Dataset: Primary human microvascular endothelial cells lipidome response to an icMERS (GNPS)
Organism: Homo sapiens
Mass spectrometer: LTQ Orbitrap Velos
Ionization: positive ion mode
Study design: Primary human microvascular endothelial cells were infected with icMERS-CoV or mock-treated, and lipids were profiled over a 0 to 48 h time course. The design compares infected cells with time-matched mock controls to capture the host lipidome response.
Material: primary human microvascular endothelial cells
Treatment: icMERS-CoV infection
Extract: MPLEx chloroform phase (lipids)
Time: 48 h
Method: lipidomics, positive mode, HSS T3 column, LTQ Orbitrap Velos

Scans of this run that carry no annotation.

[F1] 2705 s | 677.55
peak(184.0731, 100)  peak(185.0766, 30)  peak(186.0773, 13)

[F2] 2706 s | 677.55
peak(184.0567, 100)  peak(185.0739, 31)  peak(186.0683, 15)  peak(555.4139, 10)
peak(621.4210, 14)  peak(659.5933, 22)  peak(660.6710, 2)

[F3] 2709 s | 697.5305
peak(146.9814, 13)  peak(384.4191, 12)  peak(474.4655, 3)  peak(492.4753, 3)
peak(514.4576, 100)  peak(638.4501, 44)

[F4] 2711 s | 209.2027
peak(100.1324, 4)  peak(149.0315, 94)  peak(163.1586, 3)  peak(166.9759, 49)
peak(173.1867, 3)  peak(181.2184, 2)  peak(191.1288, 100)

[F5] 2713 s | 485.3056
peak(233.2404, 4)  peak(249.3029, 4)  peak(281.2748, 5)  peak(285.3388, 6)
peak(313.3383, 4)  peak(340.4001, 28)  peak(341.3736, 10)  peak(351.3646, 4)
peak(359.3347, 11)  peak(363.4149, 4)  peak(397.4102, 9)  peak(401.4945, 6)
peak(425.3973, 8)  peak(429.4014, 34)  peak(430.3866, 5)  peak(439.2847, 15)
peak(443.4119, 6)  peak(449.4385, 7)  peak(450.5179, 21)  peak(466.6709, 41)
peak(467.5104, 90)  peak(468.5498, 100)

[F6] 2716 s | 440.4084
peak(123.1166, 2)  peak(283.2627, 11)  peak(300.2890, 14)  peak(340.3202, 59)
peak(384.3466, 3)  peak(440.4088, 100)

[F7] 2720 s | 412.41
peak(123.1203, 3)  peak(125.1271, 3)  peak(167.1645, 4)  peak(366.4530, 4)
peak(377.4101, 31)  peak(394.4591, 100)  peak(395.3947, 16)

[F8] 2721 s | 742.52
peak(184.0806, 9)  peak(227.2220, 40)  peak(255.2918, 44)  peak(283.3513, 48)
peak(309.3585, 6)  peak(435.4751, 7)  peak(441.4329, 5)  peak(601.5514, 64)
peak(630.5225, 8)  peak(658.6016, 10)  peak(682.4593, 6)  peak(683.6273, 45)
peak(684.7043, 6)  peak(686.6486, 7)  peak(697.5710, 8)  peak(699.2542, 7)
peak(720.2698, 6)  peak(724.6989, 27)  peak(725.6915, 47)  peak(733.4774, 9)
peak(734.1007, 100)  peak(734.7118, 24)

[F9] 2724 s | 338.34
peak(110.1385, 3)  peak(156.1496, 3)  peak(170.1671, 4)  peak(184.2126, 2)
peak(193.2055, 3)  peak(209.2506, 3)  peak(226.2816, 8)  peak(247.2043, 3)
peak(277.1747, 3)  peak(302.3504, 3)  peak(303.3727, 38)  peak(309.3811, 2)
peak(310.3476, 26)  peak(321.3800, 100)  peak(322.1493, 3)

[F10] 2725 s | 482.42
peak(419.3415, 3)  peak(447.3959, 4)  peak(463.8479, 2)  peak(464.6701, 16)
peak(465.4301, 100)

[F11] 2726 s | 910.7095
peak(95.0848, 3)  peak(230.9407, 2)  peak(265.0056, 4)  peak(283.0182, 100)
peak(283.2638, 4)  peak(284.0212, 13)  peak(341.3030, 6)  peak(342.3070, 4)
peak(351.9351, 2)  peak(388.3959, 3)  peak(532.8700, 2)  peak(628.5244, 4)
peak(650.5181, 13)

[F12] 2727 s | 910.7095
peak(283.0668, 31)  peak(284.0729, 4)  peak(341.3653, 2)  peak(627.5229, 4)
peak(628.6484, 9)  peak(629.7189, 12)  peak(649.6613, 22)  peak(650.6165, 100)
peak(651.6324, 73)  peak(668.7884, 3)  peak(669.7374, 4)  peak(852.7770, 2)
peak(875.8309, 3)  peak(893.7639, 3)

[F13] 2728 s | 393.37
peak(95.0850, 38)  peak(97.1006, 23)  peak(109.1008, 54)  peak(111.1164, 34)
peak(123.1165, 57)  peak(137.1322, 66)  peak(141.0906, 15)  peak(151.1478, 35)
peak(165.1269, 19)  peak(165.1634, 27)  peak(179.1428, 16)  peak(179.1791, 24)
peak(183.1376, 61)  peak(197.1531, 15)  peak(207.1739, 19)  peak(225.1844, 17)
peak(249.2207, 17)  peak(267.2314, 15)  peak(357.3503, 14)  peak(375.3611, 63)
peak(376.2592, 16)  peak(393.3735, 100)

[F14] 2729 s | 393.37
peak(123.1163, 6)  peak(137.1253, 6)  peak(165.1708, 8)  peak(179.2080, 5)
peak(183.1692, 7)  peak(197.1662, 5)  peak(207.2496, 7)  peak(225.2043, 7)
peak(239.2258, 9)  peak(249.2301, 9)  peak(253.2514, 10)  peak(267.2541, 11)
peak(281.2691, 13)  peak(291.2694, 5)  peak(295.2781, 14)  peak(309.2828, 19)
peak(323.3380, 10)  peak(337.2983, 8)  peak(347.4211, 9)  peak(357.4048, 12)
peak(375.3987, 100)  peak(376.3063, 16)

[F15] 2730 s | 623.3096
peak(267.2454, 41)  peak(322.0137, 24)  peak(371.1197, 2)  peak(511.4197, 4)
peak(563.5781, 5)  peak(565.7175, 3)  peak(566.6757, 3)  peak(567.4206, 34)
peak(587.7637, 2)  peak(604.8611, 10)  peak(606.2133, 100)  peak(615.1484, 2)

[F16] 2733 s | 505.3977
peak(123.1095, 3)  peak(171.1714, 3)  peak(209.1756, 10)  peak(248.2693, 4)
peak(268.1992, 3)  peak(291.1819, 5)  peak(305.3630, 6)  peak(323.1835, 3)
peak(329.1790, 6)  peak(343.4014, 3)  peak(351.7868, 4)  peak(361.3593, 4)
peak(417.3364, 4)  peak(419.6776, 5)  peak(447.4812, 13)  peak(448.2651, 9)
peak(449.3841, 7)  peak(459.5421, 11)  peak(469.4699, 14)  peak(475.0611, 8)
peak(487.5786, 100)  peak(488.2327, 6)

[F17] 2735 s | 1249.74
peak(730.3527, 6)  peak(884.6816, 100)  peak(885.7078, 40)  peak(1046.7439, 71)
peak(1047.7064, 31)

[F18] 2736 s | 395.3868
peak(95.0850, 43)  peak(97.0642, 8)  peak(97.1008, 42)  peak(107.0851, 22)
peak(109.1009, 100)  peak(111.0803, 11)  peak(111.1165, 31)  peak(115.0749, 8)
peak(121.1009, 27)  peak(123.1166, 52)  peak(125.0958, 25)  peak(125.1322, 9)
peak(127.1118, 7)  peak(135.1166, 15)  peak(137.1323, 28)  peak(139.1116, 7)
peak(149.1322, 41)  peak(151.1478, 28)  peak(163.1476, 9)  peak(165.1631, 7)
peak(167.1427, 8)  peak(191.1791, 9)

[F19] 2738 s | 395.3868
peak(95.1001, 5)  peak(97.1238, 9)  peak(123.1050, 12)  peak(125.1169, 8)
peak(137.1744, 6)  peak(149.1000, 15)  peak(151.1212, 6)  peak(153.1372, 5)
peak(165.1158, 5)  peak(167.1258, 8)  peak(177.2215, 5)  peak(191.1905, 20)
peak(193.2048, 3)  peak(207.1506, 3)  peak(233.2778, 7)  peak(311.2924, 3)
peak(321.3806, 3)  peak(337.3835, 5)  peak(339.2609, 9)  peak(359.3925, 36)
peak(377.3691, 100)  peak(378.4007, 6)

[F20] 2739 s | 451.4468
peak(97.1234, 4)  peak(109.0958, 7)  peak(111.0528, 4)  peak(123.0755, 10)
peak(125.1513, 7)  peak(137.1121, 6)  peak(139.1463, 5)  peak(151.0617, 15)
peak(165.1826, 8)  peak(179.2259, 7)  peak(193.1392, 8)  peak(207.1633, 5)
peak(291.2396, 5)  peak(293.2158, 4)  peak(391.3471, 7)  peak(393.4626, 5)
peak(395.2268, 20)  peak(407.4658, 7)  peak(409.4916, 4)  peak(415.3490, 15)
peak(433.3936, 100)  peak(434.3392, 6)

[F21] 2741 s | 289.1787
peak(96.9869, 29)  peak(106.0859, 100)  peak(205.1956, 40)  peak(219.1329, 32)
peak(226.1496, 33)  peak(228.2033, 43)  peak(268.7109, 33)  peak(289.1815, 76)

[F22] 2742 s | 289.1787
peak(119.1217, 6)  peak(123.1280, 12)  peak(135.1136, 31)  peak(165.2072, 7)
peak(170.1318, 6)  peak(176.1936, 6)  peak(177.2255, 13)  peak(179.1617, 17)
peak(183.1015, 6)  peak(191.2016, 29)  peak(193.2088, 10)  peak(207.2204, 7)
peak(215.2025, 10)  peak(229.1887, 14)  peak(231.2206, 5)  peak(233.1645, 10)
peak(243.2007, 8)  peak(253.2709, 6)  peak(261.2676, 13)  peak(271.3148, 100)
peak(272.2425, 9)  peak(273.2328, 7)

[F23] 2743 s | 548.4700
peak(123.1108, 3)  peak(135.1606, 3)  peak(210.1884, 8)  peak(211.2597, 4)
peak(280.2677, 4)  peak(349.3052, 4)  peak(356.3442, 3)  peak(446.5073, 3)
peak(461.4366, 3)  peak(488.4763, 7)  peak(490.4679, 3)  peak(491.5068, 5)
peak(492.5388, 7)  peak(493.2761, 100)  peak(494.0113, 6)  peak(502.4639, 7)
peak(512.5336, 7)  peak(513.3030, 4)  peak(518.8299, 4)  peak(530.5316, 82)
peak(531.4349, 38)  peak(532.6969, 6)

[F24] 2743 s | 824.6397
peak(184.0730, 20)  peak(199.1690, 4)  peak(227.2001, 97)  peak(255.2314, 100)
peak(283.2626, 4)

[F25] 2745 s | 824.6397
peak(184.0861, 6)  peak(199.2068, 2)  peak(227.2245, 76)  peak(255.2205, 100)
peak(283.2486, 6)  peak(299.2277, 2)  peak(311.3644, 3)  peak(359.3661, 3)
peak(387.4567, 3)  peak(639.5959, 4)  peak(765.5854, 6)  peak(806.6627, 11)
peak(807.6992, 4)

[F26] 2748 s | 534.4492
peak(199.2324, 4)  peak(215.1811, 4)  peak(227.2149, 5)  peak(300.3600, 4)
peak(323.3384, 5)  peak(404.2598, 6)  peak(409.7141, 4)  peak(423.2737, 9)
peak(447.4445, 8)  peak(448.3656, 4)  peak(474.5390, 5)  peak(476.4106, 7)
peak(478.3484, 9)  peak(479.3118, 16)  peak(488.5811, 7)  peak(489.4388, 4)
peak(492.4385, 4)  peak(498.5164, 8)  peak(504.4102, 4)  peak(506.6066, 6)
peak(516.4691, 100)  peak(517.4320, 28)

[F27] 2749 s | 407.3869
peak(95.0850, 48)  peak(97.1006, 28)  peak(109.1007, 79)  peak(111.1164, 31)
peak(113.0592, 100)  peak(123.0801, 32)  peak(123.1164, 81)  peak(127.0750, 30)
peak(137.0958, 45)  peak(137.1322, 69)  peak(141.0907, 27)  peak(151.1114, 27)
peak(151.1477, 58)  peak(155.1064, 40)  peak(165.1270, 25)  peak(165.1635, 32)
peak(169.1219, 23)  peak(179.1427, 26)  peak(179.1792, 22)  peak(197.1530, 20)
peak(389.3766, 29)  peak(407.3871, 71)

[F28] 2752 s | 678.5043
peak(184.0626, 100)  peak(185.0854, 16)  peak(340.3594, 44)  peak(623.5212, 7)
peak(661.5930, 4)  peak(662.5991, 3)

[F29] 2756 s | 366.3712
peak(95.0849, 8)  peak(97.1007, 13)  peak(100.0752, 4)  peak(109.1007, 8)
peak(111.1164, 9)  peak(114.0909, 7)  peak(121.1008, 5)  peak(123.1164, 6)
peak(125.0958, 4)  peak(128.1066, 6)  peak(135.1165, 8)  peak(139.1113, 4)
peak(142.1224, 4)  peak(149.1321, 6)  peak(156.1380, 4)  peak(163.1477, 6)
peak(170.1536, 4)  peak(177.1636, 4)  peak(324.3615, 4)  peak(331.3351, 17)
peak(349.3456, 16)  peak(366.3766, 100)

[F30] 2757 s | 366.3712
peak(125.1071, 3)  peak(151.1726, 2)  peak(156.1910, 3)  peak(170.1845, 2)
peak(184.1829, 3)  peak(198.2345, 4)  peak(226.2546, 7)  peak(254.2927, 9)
peak(268.2910, 9)  peak(282.2773, 8)  peak(296.2846, 7)  peak(310.3214, 8)
peak(311.2907, 5)  peak(331.3819, 46)  peak(339.1163, 4)  peak(348.3414, 7)
peak(349.3634, 100)
